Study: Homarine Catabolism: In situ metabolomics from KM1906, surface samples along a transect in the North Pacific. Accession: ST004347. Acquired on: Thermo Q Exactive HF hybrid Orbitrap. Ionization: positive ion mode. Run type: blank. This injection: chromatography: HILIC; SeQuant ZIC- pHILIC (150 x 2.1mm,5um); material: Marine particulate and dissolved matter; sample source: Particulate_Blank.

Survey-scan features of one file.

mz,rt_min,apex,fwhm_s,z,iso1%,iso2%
167.013,18.48,2.6e4,14,-,-,-
174.993,18.48,2.5e4,5,-,-,-
352.981,18.50,6.1e4,42,-,-,-
211.097,18.50,2.6e4,6,-,-,-
124.004,18.51,7.9e4,126,-,-,-
199.181,18.51,4.4e4,11,-,-,-
454.961,18.51,4.2e4,74,-,-,-
228.019,18.51,3.9e4,36,-,-,-
297.049,18.51,3.8e4,61,-,-,-
424.895,18.51,3.4e4,7,-,-,-
523.897,18.51,3.3e4,14,-,-,-
273.127,18.51,3.2e4,6,-,-,-
151.097,18.51,2.7e4,11,-,-,-
498.917,18.51,2.6e4,16,-,-,-
221.023,18.53,8.9e4,79,-,-,-
248.123,18.53,6.7e4,30,-,-,-
183.033,18.53,4.4e4,23,-,-,-
500.949,18.53,3.4e4,27,-,-,-
289.985,18.53,2.8e4,18,-,-,-
122.687,18.53,2.6e4,9,-,-,-
89.060,18.53,2.3e4,9,-,-,-
195.088,18.54,4.9e4,47,-,-,-
192.954,18.54,4.4e4,146,-,-,-
213.077,18.54,3.4e4,14,-,-,-
130.086,18.54,3.0e4,32,-,-,-
138.105,18.56,3.6e4,15,-,-,-
360.181,18.56,2.9e4,15,-,-,-
172.153,18.56,2.6e4,10,-,-,-
77.039,18.57,7.5e4,23,-,-,-
400.895,18.57,6.6e4,14,-,-,-
175.990,18.57,3.6e4,43,-,-,-
603.895,18.57,3.5e4,5,-,-,-
343.154,18.57,3.5e4,14,-,-,-
260.009,18.57,3.0e4,14,-,-,-
159.975,18.57,2.7e4,8,-,-,-
502.916,18.59,4.3e4,5,-,-,-
397.972,18.59,4.1e4,35,-,-,-
214.971,18.59,4.0e4,20,-,-,-
140.067,18.59,3.8e4,72,-,-,-
178.023,18.59,3.2e4,41,-,-,-
74.531,18.59,3.0e4,5,-,-,-
401.880,18.59,2.8e4,9,-,-,-
183.078,18.61,2.3e4,11,-,-,-
60.058,18.62,1.0e5,23,-,-,-
416.979,18.62,4.4e4,19,-,-,-
142.996,18.62,3.0e4,23,-,-,-
229.199,18.62,2.5e4,9,-,-,-
243.017,18.64,4.6e4,41,-,-,-
122.097,18.64,2.7e4,7,-,-,-
99.971,18.64,2.6e4,15,-,-,-
188.923,18.65,4.6e4,33,-,-,-
316.000,18.65,2.9e4,19,-,-,-
99.532,18.67,8.7e4,31,-,-,-
142.048,18.67,4.7e4,23,-,-,-
251.985,18.67,4.6e4,9,-,-,-
115.076,18.67,2.7e4,7,-,-,-
101.108,18.67,2.4e4,16,-,-,-
499.952,18.68,4.3e4,125,-,-,-
503.913,18.68,3.9e4,5,-,-,-
341.104,18.68,3.4e4,16,-,-,-
278.995,18.68,3.2e4,11,-,-,-
236.953,18.68,3.0e4,24,-,-,-
202.040,18.70,2.9e4,17,-,-,-
230.085,18.71,3.6e4,6,-,-,-
172.152,18.71,2.3e4,7,-,-,-
159.065,18.73,3.9e4,56,-,-,-
131.118,18.73,3.9e4,25,-,-,-
438.998,18.73,3.2e4,15,-,-,-
126.067,18.73,2.7e4,10,-,-,-
122.072,18.73,2.6e4,12,-,-,-
647.884,18.73,2.6e4,16,-,-,-
98.990,18.74,2.8e4,13,-,-,-
81.521,18.74,2.7e4,11,-,-,-
179.997,18.76,5.6e4,62,-,-,-
140.016,18.77,2.6e4,6,-,-,-
339.264,18.79,5.1e4,19,-,-,-
327.001,18.79,3.3e4,23,-,-,-
289.985,18.79,2.4e4,7,-,-,-
99.988,18.80,3.6e4,54,-,-,-
93.041,18.80,3.2e4,16,-,-,-
225.984,18.80,2.6e4,8,-,-,-
314.147,18.80,2.6e4,11,-,-,-
84.064,18.80,2.5e4,16,-,-,-
227.258,18.82,4.9e4,26,-,-,-
544.940,18.82,3.2e4,15,-,-,-
211.097,18.82,3.0e4,6,-,-,-
230.065,18.82,3.0e4,25,-,-,-
382.130,18.82,2.8e4,14,-,-,-
234.134,18.82,2.5e4,5,-,-,-
77.039,18.83,6.3e4,27,-,-,-
83.039,18.83,4.0e4,14,-,-,-
89.108,18.83,2.9e4,24,-,-,-
113.071,18.83,2.6e4,11,-,-,-
218.003,18.85,4.6e4,39,-,-,-
97.001,18.85,2.8e4,13,-,-,-
254.999,18.86,3.1e4,41,-,-,-
503.913,18.86,2.7e4,6,-,-,-
201.001,18.86,2.6e4,7,-,-,-
394.007,18.88,3.6e4,42,-,-,-
208.967,18.88,3.0e4,35,-,-,-
